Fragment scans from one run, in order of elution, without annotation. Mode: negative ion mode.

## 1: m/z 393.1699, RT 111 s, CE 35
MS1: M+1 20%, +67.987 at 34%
325.183/100; 183.011/5

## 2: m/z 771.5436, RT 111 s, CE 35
277.183/100; 325.182/69; 279.161/27; 291.198/19; 248.959/14; 112.985/13; 311.168/12; 706.018/11; 271.734/11; 368.975/10; 269.263/10; 265.146/10; 212.023/10; 202.855/9; 106.116/7; 116.895/6; 100.079/5

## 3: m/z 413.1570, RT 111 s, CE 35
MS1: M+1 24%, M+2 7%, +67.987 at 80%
277.183/100; 345.170/16; 79.957/4; 367.234/3

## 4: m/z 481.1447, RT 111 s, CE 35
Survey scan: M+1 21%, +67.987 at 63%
277.183/100; 345.170/26; 112.985/4; 79.957/3; 397.224/2

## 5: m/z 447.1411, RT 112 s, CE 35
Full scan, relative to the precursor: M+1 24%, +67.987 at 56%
311.167/100; 379.154/13; 174.955/11; 225.006/5; 112.985/4; 379.209/4; 295.227/3; 242.942/3; 277.183/3; 363.214/2; 315.192/2

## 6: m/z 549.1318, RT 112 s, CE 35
277.183/100; 345.170/35; 161.045/23; 291.199/19; 383.117/14; 101.024/12; 221.065/9; 292.201/9; 179.055/8; 112.985/7; 341.107/6; 425.128/6; 73.029/6; 278.186/5; 89.024/4; 143.034/4; 311.167/4; 79.957/3; 158.974/3; 97.029/3; 119.034/3; 397.225/3

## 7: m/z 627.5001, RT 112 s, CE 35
291.199/100; 295.226/48; 277.183/41; 311.167/34; 325.182/14; 279.162/12; 293.177/10; 533.737/6; 326.186/6; 380.726/6; 247.850/5; 79.957/5; 312.172/4

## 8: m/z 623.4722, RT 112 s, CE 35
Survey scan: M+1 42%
291.198/100; 311.167/13; 277.183/13; 79.957/6; 325.183/3; 279.162/2

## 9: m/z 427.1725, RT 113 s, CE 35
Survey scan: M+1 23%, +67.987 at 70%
291.198/100; 359.186/15; 79.957/4

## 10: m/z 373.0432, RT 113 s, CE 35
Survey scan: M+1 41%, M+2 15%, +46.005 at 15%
305.214/100; 357.012/41; 225.006/19; 373.042/8; 208.975/8; 277.182/7; 155.196/7; 103.095/6; 91.021/6; 132.985/6; 281.158/6; 85.036/6; 96.956/6; 77.091/5; 92.067/5; 74.015/5

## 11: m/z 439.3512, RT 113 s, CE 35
358.740/100; 366.749/91; 74.933/88; 425.699/85; 160.952/83

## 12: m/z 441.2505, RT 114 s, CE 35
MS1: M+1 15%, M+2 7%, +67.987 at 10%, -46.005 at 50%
441.250/100; 395.242/17; 96.959/13; 305.214/12; 112.985/4; 277.180/3; 68.995/2; 239.828/1; 67.019/1; 71.046/1; 337.866/1; 78.999/1; 77.059/1; 74.919/1

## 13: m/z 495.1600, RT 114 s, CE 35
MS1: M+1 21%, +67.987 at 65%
291.198/100; 359.186/26; 112.985/3; 79.957/3; 376.034/2; 223.979/2; 266.005/2; 80.914/2; 105.003/2

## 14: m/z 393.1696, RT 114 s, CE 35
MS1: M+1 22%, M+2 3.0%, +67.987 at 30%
325.183/100; 183.011/7

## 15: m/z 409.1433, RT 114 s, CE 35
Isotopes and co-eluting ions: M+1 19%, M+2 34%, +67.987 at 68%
325.183/100; 183.011/7; 96.960/4; 184.116/3; 259.962/3; 118.838/3; 69.991/2

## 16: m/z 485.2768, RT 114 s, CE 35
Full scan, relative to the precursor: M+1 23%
485.277/100; 96.959/11; 112.985/7; 291.198/3; 248.958/2; 177.100/2; 425.464/2; 158.974/2; 291.785/2

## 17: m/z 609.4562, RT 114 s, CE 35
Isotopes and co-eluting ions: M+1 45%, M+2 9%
277.183/100; 291.198/33; 79.957/7; 325.183/3; 292.202/2; 597.879/2; 293.177/2; 549.332/2; 269.712/2; 305.215/2

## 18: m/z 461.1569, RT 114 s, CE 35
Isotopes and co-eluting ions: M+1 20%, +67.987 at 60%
325.183/100; 393.170/14

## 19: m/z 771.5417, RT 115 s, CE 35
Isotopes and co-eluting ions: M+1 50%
325.182/100; 305.214/29; 291.198/19; 277.183/15; 367.873/6; 445.113/6; 265.121/6; 524.492/6; 343.759/6; 361.756/6; 512.377/6; 134.086/5; 103.069/4; 94.866/3

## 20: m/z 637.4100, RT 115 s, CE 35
305.214/100; 291.198/31; 325.183/29; 277.183/17; 311.167/14; 79.957/5; 305.194/4; 106.089/3; 475.539/3; 321.725/3; 501.119/3; 588.013/3; 346.871/3; 429.282/3; 127.935/2; 149.195/2; 113.069/2

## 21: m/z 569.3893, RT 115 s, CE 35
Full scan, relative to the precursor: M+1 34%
291.198/100; 277.183/65; 391.233/28; 523.329/14; 79.957/7; 509.340/5; 325.182/4; 184.182/4; 332.936/4; 305.214/4; 245.082/4; 152.123/4; 275.114/4; 391.802/4; 191.173/3; 80.973/3; 87.941/3; 83.004/3

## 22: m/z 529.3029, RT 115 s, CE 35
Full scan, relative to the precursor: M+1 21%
529.303/100; 325.182/88; 393.170/14; 96.959/7; 291.198/5; 158.975/5; 100.933/4; 325.205/3; 277.183/3; 79.957/3; 220.982/2; 164.943/2; 517.687/2; 302.150/2; 314.849/2; 277.929/2; 115.920/2; 501.079/2; 334.222/2; 214.252/2

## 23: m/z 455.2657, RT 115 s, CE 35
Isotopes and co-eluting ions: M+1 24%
455.266/100; 391.232/18; 409.242/16; 96.959/10; 325.182/7; 112.985/4; 387.213/3; 308.754/2; 78.006/2; 416.889/2; 323.071/2; 237.150/2; 155.061/2

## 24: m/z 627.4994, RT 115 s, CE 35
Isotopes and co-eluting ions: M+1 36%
291.198/100; 295.226/88; 305.214/30; 277.216/17; 293.177/16; 325.182/15; 100.933/13; 277.182/12; 339.199/10; 79.957/9; 95.000/8; 331.849/7; 363.994/7; 201.164/7; 217.040/6

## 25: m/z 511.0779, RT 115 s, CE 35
291.198/100; 225.006/54; 359.186/30; 465.168/27; 333.072/25; 326.186/16; 325.182/15; 315.061/15; 112.985/12; 357.012/11; 373.043/6; 266.256/6; 387.446/6; 91.923/6; 105.143/5; 223.027/5; 79.957/5; 208.006/5; 223.268/5; 278.801/5

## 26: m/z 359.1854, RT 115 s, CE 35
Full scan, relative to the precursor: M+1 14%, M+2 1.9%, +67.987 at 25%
291.198/100; 79.957/13

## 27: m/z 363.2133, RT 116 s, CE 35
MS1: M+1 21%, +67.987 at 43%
295.226/100; 277.216/38; 363.213/37; 317.208/35; 305.214/12; 195.138/11; 295.171/10; 263.115/9; 240.096/9; 260.953/8; 79.957/8; 293.714/8; 225.212/7; 123.930/7; 150.966/7; 270.270/7; 72.893/7; 178.128/7; 223.026/7; 265.930/7

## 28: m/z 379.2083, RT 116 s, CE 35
311.167/100; 174.955/25; 295.226/12; 183.011/11; 146.960/9; 293.210/8; 277.216/6; 67.033/5; 123.964/5; 315.193/5; 206.802/4

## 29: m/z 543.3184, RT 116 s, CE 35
543.319/100; 339.198/17; 96.959/9; 291.199/6; 407.187/5; 305.214/5; 123.897/4; 277.183/4; 423.137/4; 84.874/3; 277.916/3; 283.832/3

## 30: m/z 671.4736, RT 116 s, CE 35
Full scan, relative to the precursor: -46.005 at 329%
339.198/100; 291.198/26; 305.213/25; 325.183/24; 621.550/9; 311.165/9; 295.227/9; 397.193/9; 408.067/9; 618.399/9; 146.118/9; 176.099/8; 425.855/8; 549.225/8; 100.933/8; 84.951/8; 79.975/8; 123.897/7

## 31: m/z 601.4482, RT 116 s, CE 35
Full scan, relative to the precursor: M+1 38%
305.214/100; 291.198/17; 79.957/6; 267.961/2; 123.921/2; 145.830/2; 393.141/2; 341.211/2

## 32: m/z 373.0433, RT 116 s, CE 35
305.214/100; 79.957/11

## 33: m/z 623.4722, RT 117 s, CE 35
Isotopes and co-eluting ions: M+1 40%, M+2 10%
291.198/100; 305.214/8; 79.957/6

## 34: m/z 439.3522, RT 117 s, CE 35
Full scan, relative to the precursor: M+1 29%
173.406/100; 323.466/10; 319.327/10; 85.753/9; 102.351/9; 74.413/9; 184.918/9; 109.643/8; 140.879/8; 114.804/8; 172.616/8; 81.259/8; 154.745/8; 78.483/8

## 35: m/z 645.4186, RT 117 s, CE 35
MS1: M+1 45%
339.198/100; 305.214/95; 325.183/48; 373.201/18; 291.199/9; 277.183/6; 210.903/5; 151.047/4; 123.898/4

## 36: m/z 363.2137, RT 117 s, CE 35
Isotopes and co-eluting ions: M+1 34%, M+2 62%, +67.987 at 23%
319.226/100; 297.242/36; 301.215/25; 305.213/15; 257.225/12; 269.784/10; 228.198/10; 112.865/9; 209.230/9; 93.037/9; 153.009/9; 72.066/9; 168.049/8; 136.888/8

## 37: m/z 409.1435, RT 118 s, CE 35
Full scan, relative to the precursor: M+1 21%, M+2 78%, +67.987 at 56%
325.183/100; 341.196/12; 249.297/7; 370.430/6; 287.856/6; 329.405/6; 119.095/6; 358.983/5

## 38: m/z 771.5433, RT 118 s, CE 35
305.214/100; 325.182/67; 291.198/17; 339.198/11; 502.389/8; 348.186/8; 426.664/7; 382.349/6; 694.413/6; 111.876/5; 136.932/4; 111.850/4; 98.987/3

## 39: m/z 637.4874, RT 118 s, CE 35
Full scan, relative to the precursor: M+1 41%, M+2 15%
305.214/100; 79.957/5; 291.198/3

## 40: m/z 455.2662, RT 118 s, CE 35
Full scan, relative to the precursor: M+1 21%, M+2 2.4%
455.266/100; 96.959/11; 391.232/7; 409.243/6; 387.214/3; 112.985/2; 319.228/2; 325.182/1; 206.148/1; 366.234/1; 87.069/1

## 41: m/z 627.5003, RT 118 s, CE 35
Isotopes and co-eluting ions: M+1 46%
295.226/100; 305.214/88; 339.198/57; 291.198/46; 306.216/26; 307.209/19; 407.185/19; 292.202/15; 325.183/15; 465.549/14; 607.019/14; 265.796/13; 126.834/12; 109.900/11

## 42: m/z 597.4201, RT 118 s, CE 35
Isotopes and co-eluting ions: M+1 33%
305.214/100; 291.198/67; 325.182/12; 79.957/7; 277.183/5; 393.169/5; 529.303/4; 121.142/2; 529.513/2; 242.952/2; 276.023/2; 77.973/2; 353.997/2; 382.717/2; 77.089/2

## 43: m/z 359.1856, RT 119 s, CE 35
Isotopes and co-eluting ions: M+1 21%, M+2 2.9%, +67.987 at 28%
291.198/100; 79.957/11; 295.226/6

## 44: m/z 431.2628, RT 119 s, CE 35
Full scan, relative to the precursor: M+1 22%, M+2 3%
293.210/100; 305.214/51; 295.227/34; 363.173/31; 295.345/19; 220.840/19; 277.216/18; 70.070/18; 155.008/18; 162.111/17; 243.994/17; 160.059/16; 292.971/16

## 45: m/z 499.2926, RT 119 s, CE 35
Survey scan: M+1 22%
499.293/100; 96.959/7; 305.214/3; 435.007/2; 112.985/2; 363.171/1; 363.215/1; 270.813/1; 258.056/1; 295.228/1; 427.291/1; 85.874/1; 368.677/1; 81.898/1; 91.078/1; 120.874/1

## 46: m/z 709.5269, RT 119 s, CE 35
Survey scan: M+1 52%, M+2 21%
305.216/100; 339.201/8; 291.200/4; 305.195/3; 319.230/2

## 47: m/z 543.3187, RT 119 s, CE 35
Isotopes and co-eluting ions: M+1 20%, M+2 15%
543.319/100; 339.198/34; 96.959/8; 407.185/6; 305.214/3; 186.928/2; 172.798/2; 414.022/1; 100.061/1; 146.096/1; 199.978/1; 101.856/1; 214.947/1; 223.825/1

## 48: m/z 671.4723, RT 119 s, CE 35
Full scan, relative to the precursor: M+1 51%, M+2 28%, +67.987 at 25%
339.198/100; 305.214/9; 325.183/4; 189.909/3; 183.011/3; 291.199/3; 313.290/3; 202.969/3; 523.347/2; 339.175/2; 124.831/2; 446.679/2

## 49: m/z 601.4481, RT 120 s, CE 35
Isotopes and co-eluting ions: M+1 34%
305.214/100; 291.198/8; 79.957/5; 339.198/4; 392.062/3; 383.057/3; 247.722/3; 539.985/3; 280.890/3; 197.791/3; 487.105/3; 419.740/3

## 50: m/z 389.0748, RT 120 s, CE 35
305.214/100; 223.027/28; 149.009/21; 297.045/17; 165.040/15; 79.957/11; 371.064/10; 291.198/10; 299.025/9; 96.959/6; 167.019/6; 236.883/5; 89.042/4; 133.943/4; 264.983/4; 315.056/4; 282.996/4; 375.026/4; 280.912/4; 296.101/3

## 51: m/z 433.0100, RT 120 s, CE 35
305.213/100; 112.985/85; 297.241/79; 365.228/66; 341.191/61; 289.329/60; 168.945/59; 430.478/57; 247.898/57

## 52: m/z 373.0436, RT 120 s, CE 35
305.214/100; 79.957/12

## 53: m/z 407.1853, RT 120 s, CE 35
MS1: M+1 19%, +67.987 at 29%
339.198/100; 183.011/6

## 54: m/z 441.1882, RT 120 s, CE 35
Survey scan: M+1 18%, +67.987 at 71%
305.214/100; 373.201/19; 79.957/5; 305.194/3; 395.243/2

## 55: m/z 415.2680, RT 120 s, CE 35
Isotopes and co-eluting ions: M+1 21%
173.407/100; 94.490/10; 347.256/9; 126.231/9; 65.816/8; 73.988/8; 107.404/8; 85.436/8; 276.842/8

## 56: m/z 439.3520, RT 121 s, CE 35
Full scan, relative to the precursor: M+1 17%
96.959/100; 319.228/97; 214.092/82; 255.748/80; 382.032/76; 216.963/72; 72.100/72

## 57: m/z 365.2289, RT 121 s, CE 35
319.227/100; 297.242/52; 305.215/20; 301.216/19; 257.225/16; 365.228/12; 192.841/12; 75.993/12; 133.824/12; 69.927/11

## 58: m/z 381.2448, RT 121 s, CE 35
96.959/100; 79.957/27; 297.242/25; 250.864/19; 320.373/18; 168.998/17; 100.088/17; 185.897/16

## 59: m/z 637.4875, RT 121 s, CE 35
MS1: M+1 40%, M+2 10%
305.214/100; 79.957/5; 319.229/2

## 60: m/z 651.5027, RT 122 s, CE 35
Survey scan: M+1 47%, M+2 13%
319.229/100; 305.214/6; 79.957/5

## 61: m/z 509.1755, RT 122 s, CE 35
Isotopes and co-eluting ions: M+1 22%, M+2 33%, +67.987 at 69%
305.214/100; 223.027/43; 373.202/22; 239.058/5; 281.248/4; 165.040/4; 167.019/4; 149.009/3; 81.082/2; 81.038/2; 101.057/2

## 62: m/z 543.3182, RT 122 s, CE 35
543.319/100; 339.198/53; 407.186/9; 96.960/6; 343.320/3; 388.398/3; 287.235/3; 194.916/3; 134.895/3; 99.920/3; 160.860/3; 133.901/2; 80.045/2; 137.835/2; 76.963/2

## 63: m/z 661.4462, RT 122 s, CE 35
319.230/100; 305.214/57; 291.198/37; 661.449/35; 373.201/16; 339.198/14; 615.395/12; 482.297/11; 481.298/11; 340.200/10; 505.891/10; 297.212/10; 334.277/9

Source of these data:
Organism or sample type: Homo sapiens
Mass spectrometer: Obitrap ID-X Tribrid
Study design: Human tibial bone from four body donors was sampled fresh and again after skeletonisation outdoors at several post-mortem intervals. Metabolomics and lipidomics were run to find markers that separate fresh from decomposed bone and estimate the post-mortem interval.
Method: HILIC, negative ESI, metabolomics
Clinical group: deceased body donor
Time: 2-10 days (fresh, pre-placement)
Material: tibial bone
Decomposition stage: Fresh
Dataset: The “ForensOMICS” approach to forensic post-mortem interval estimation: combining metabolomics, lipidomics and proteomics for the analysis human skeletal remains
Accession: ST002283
